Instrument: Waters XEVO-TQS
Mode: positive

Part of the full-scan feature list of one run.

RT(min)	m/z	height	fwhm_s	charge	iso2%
0.26	460.543	9.1e6	139	-	-
0.47	570.387	9.1e6	51	-	-
0.47	539.918	7.8e6	25	-	-
0.47	540.750	7.3e6	19	-	-
0.53	240.586	8.9e6	28	-	-
0.53	598.999	8.4e6	22	-	-
0.58	516.746	1.3e8	19	-	-
0.58	516.682	1.3e8	16	-	-
0.58	516.618	1.3e8	13	-	-
0.58	516.426	1.3e8	13	-	-
0.58	516.362	1.3e8	13	-	-
0.58	516.298	1.3e8	13	-	-
0.58	516.234	1.3e8	13	-	-
0.58	516.170	1.3e8	13	-	-
0.58	516.106	1.3e8	13	-	-
0.58	516.554	1.3e8	13	-	-
0.58	516.490	1.3e8	13	-	-
0.58	515.722	1.3e8	13	-	-
0.58	515.786	1.3e8	13	-	-
0.58	516.042	1.3e8	13	-	-
0.58	515.978	1.3e8	13	-	-
0.58	515.850	1.3e8	13	-	-
0.58	515.914	1.3e8	13	-	-
0.58	533.709	6.2e7	13	-	-
0.58	533.773	5.7e7	13	-	-
0.58	518.346	5.4e7	19	-	-
0.58	518.218	5.3e7	13	-	-
0.58	518.154	5.2e7	13	-	-
0.58	518.410	5.1e7	16	-	-
0.58	518.090	5.1e7	19	-	-
0.58	518.474	5.1e7	22	-	-
0.58	518.282	4.9e7	13	-	-
0.58	518.538	4.3e7	28	-	-
0.58	518.602	3.5e7	19	-	-
0.58	555.216	3.3e7	25	-	-
0.58	555.280	2.9e7	16	-	-
0.58	555.088	2.7e7	16	-	-
0.63	430.329	8.5e6	25	-	-
0.63	753.770	8.2e6	25	-	-
0.69	540.622	9.4e6	285	-	-
0.69	752.362	8.4e6	66	-	-
0.79	606.168	9.6e6	104	-	-
0.79	496.070	8.2e6	28	-	-
0.79	488.261	7.6e6	22	-	-
0.90	628.443	1.4e7	38	-	-
0.90	606.552	1.3e7	57	-	-
0.90	606.296	1.3e7	44	-	-
0.90	628.059	1.3e7	44	-	-
0.90	606.424	1.3e7	136	-	-
0.90	628.315	1.3e7	111	-	-
0.90	606.488	1.2e7	253	-	-
0.90	628.187	1.2e7	127	-	-
0.90	606.232	1.1e7	516	-	-
0.90	540.686	1.1e7	108	-	-
0.90	528.652	1.1e7	38	-	-
0.90	430.265	1.0e7	22	-	-
0.90	570.195	1.0e7	38	-	-
0.90	628.955	1.0e7	47	-	-
0.90	606.616	1.0e7	22	-	-
0.90	496.454	9.9e6	28	-	-
0.90	528.588	9.8e6	95	-	-
0.90	561.937	9.3e6	19	-	-
0.90	798.575	9.2e6	38	-	-
0.90	584.021	9.1e6	47	-	-
0.90	496.390	9.1e6	38	-	-
0.90	606.040	8.8e6	38	-	-
0.90	487.941	8.3e6	25	-	-
0.90	474.562	8.3e6	25	-	-
0.90	496.518	8.2e6	117	-	-
0.90	562.065	8.1e6	28	-	-
1.00	445.757	9.3e6	89	-	-
1.05	239.754	9.2e6	51	-	-
1.11	490.565	9.5e6	89	-	-
1.11	488.517	7.9e6	35	-	-
1.16	528.140	9.4e6	70	-	-
1.16	540.878	8.9e6	47	-	-
1.27	584.725	9.8e6	133	-	-
1.27	334.884	7.6e6	47	-	-
1.27	388.656	7.3e6	35	-	-
1.27	488.197	7.1e6	28	-	-
1.32	516.746	8.2e6	28	-	-
1.32	534.669	7.5e6	35	-	-
1.37	584.149	1.2e7	376	-	-
1.37	446.525	9.6e6	51	-	-
1.37	326.626	9.5e6	82	-	-
1.37	460.608	8.3e6	47	-	-
1.37	687.139	7.2e6	38	-	-
1.42	711.334	7.3e6	47	-	-
1.48	583.957	9.6e6	76	-	-
1.48	325.921	8.7e6	95	-	-
1.53	528.204	9.9e6	133	-	-
1.53	518.026	8.1e6	32	-	-
1.53	430.393	7.8e6	28	-	-
1.58	474.562	8.6e6	19	-	-
1.58	473.858	8.3e6	38	-	-
1.58	599.063	7.5e6	60	-	-
1.63	487.941	7.6e6	19	-	-
1.69	474.114	1.0e7	285	-	-
1.69	665.696	8.9e6	76	-	-
1.69	570.515	7.7e6	51	-	-
1.74	798.511	1.0e7	127	-	-
1.74	388.592	9.8e6	85	-	-
1.74	709.477	7.4e6	19	-	-
1.79	584.021	1.0e7	92	-	-
1.79	628.251	9.0e6	89	-	-
1.79	570.387	8.2e6	25	-	-
1.79	570.643	7.7e6	32	-	-
1.85	584.917	9.7e6	82	-	-
1.85	753.770	9.6e6	60	-	-
1.85	528.140	8.6e6	89	-	-
1.85	488.069	7.3e6	38	-	-
1.85	750.378	7.3e6	70	-	-
1.90	562.129	9.8e6	120	-	-
1.90	606.552	8.6e6	28	-	-
1.95	606.296	8.7e6	98	-	-
1.95	555.152	8.3e6	47	-	-
1.95	570.195	8.3e6	70	-	-
1.95	554.896	7.1e6	44	-	-
2.00	606.616	8.4e6	44	-	-
2.00	628.699	8.1e6	51	-	-
2.06	562.065	9.1e6	60	-	-
2.06	334.820	8.7e6	44	-	-
2.11	239.754	7.3e6	28	-	-
2.11	517.962	6.8e6	22	-	-
2.16	540.814	8.5e6	66	-	-
2.16	516.682	8.5e6	47	-	-
2.16	555.216	8.0e6	35	-	-
2.16	496.198	7.6e6	19	-	-
2.21	540.750	9.1e6	41	-	-
2.21	540.942	8.1e6	51	-	-
2.27	518.474	9.2e6	98	-	-
2.27	540.878	7.7e6	38	-	-
2.27	570.259	7.7e6	25	-	-
2.32	562.642	8.5e6	82	-	-
2.37	584.661	9.2e6	263	-	-
2.37	528.588	8.0e6	57	-	-
2.43	570.323	7.1e6	22	-	-
2.48	628.123	8.6e6	25	-	-
2.53	570.515	7.7e6	44	-	-
2.53	598.999	7.0e6	22	-	-
2.58	583.893	8.0e6	47	-	-
2.58	528.652	7.4e6	35	-	-
2.64	628.507	7.7e6	25	-	-
2.69	139.625	9.7e6	85	-	-
2.69	599.191	8.1e6	79	-	-
2.69	518.666	7.1e6	32	-	-
2.79	534.669	8.3e6	101	-	-
2.79	564.242	6.7e6	16	-	-
2.85	496.390	8.1e6	47	-	-
2.85	117.729	7.2e6	28	-	-
2.90	584.981	7.6e6	60	-	-
2.95	181.175	8.1e6	54	-	-
2.95	474.562	7.6e6	28	-	-
3.01	562.513	8.5e6	32	-	-
3.06	562.001	7.6e6	51	-	-
3.11	562.065	7.3e6	13	-	-
3.11	445.693	6.7e6	22	-	-
3.16	140.265	8.3e6	82	-	-
3.22	446.525	7.2e6	66	-	-
3.27	140.201	1.3e7	139	-	-
3.27	387.952	8.8e6	82	-	-
3.27	180.919	8.4e6	79	-	-
3.27	474.498	7.8e6	120	-	-
3.27	599.063	7.8e6	19	-	-
3.27	570.451	7.5e6	22	-	-
3.27	599.255	7.4e6	35	-	-
3.32	180.727	7.7e6	35	-	-
3.32	496.198	7.3e6	57	-	-
3.37	666.784	6.9e6	25	-	-
3.37	181.303	6.6e6	32	-	-
3.43	750.378	1.0e7	392	-	-
3.43	181.111	8.3e6	70	-	-
3.43	181.239	7.3e6	28	-	-
3.48	180.791	9.2e6	82	-	-
3.48	180.855	8.8e6	76	-	-
3.48	516.682	7.2e6	54	-	-
3.48	334.820	7.0e6	28	-	-
3.53	181.047	1.0e7	95	-	-
3.53	180.983	9.7e6	70	-	-
3.59	540.110	9.8e6	212	-	-
3.59	540.878	7.8e6	38	-	-
3.59	528.204	6.9e6	32	-	-
3.64	628.571	7.9e6	57	-	-
3.64	539.918	7.7e6	28	-	-
3.64	628.123	7.4e6	35	-	-
3.64	628.507	7.0e6	35	-	-
3.64	628.827	6.6e6	44	-	-
3.69	564.370	6.7e6	47	-	-
3.74	460.415	7.7e6	79	-	-
3.74	430.329	6.6e6	22	-	-
3.80	516.618	9.2e6	136	-	-
3.80	562.642	6.8e6	35	-	-
3.85	562.129	9.2e6	348	-	-
3.85	539.854	7.3e6	22	-	-
3.85	533.645	6.9e6	28	-	-
3.85	584.853	6.9e6	13	-	-
3.85	562.065	6.9e6	28	-	-
3.90	460.352	6.6e6	28	-	-
3.95	528.268	6.8e6	32	-	-
4.01	490.565	1.1e7	430	-	-
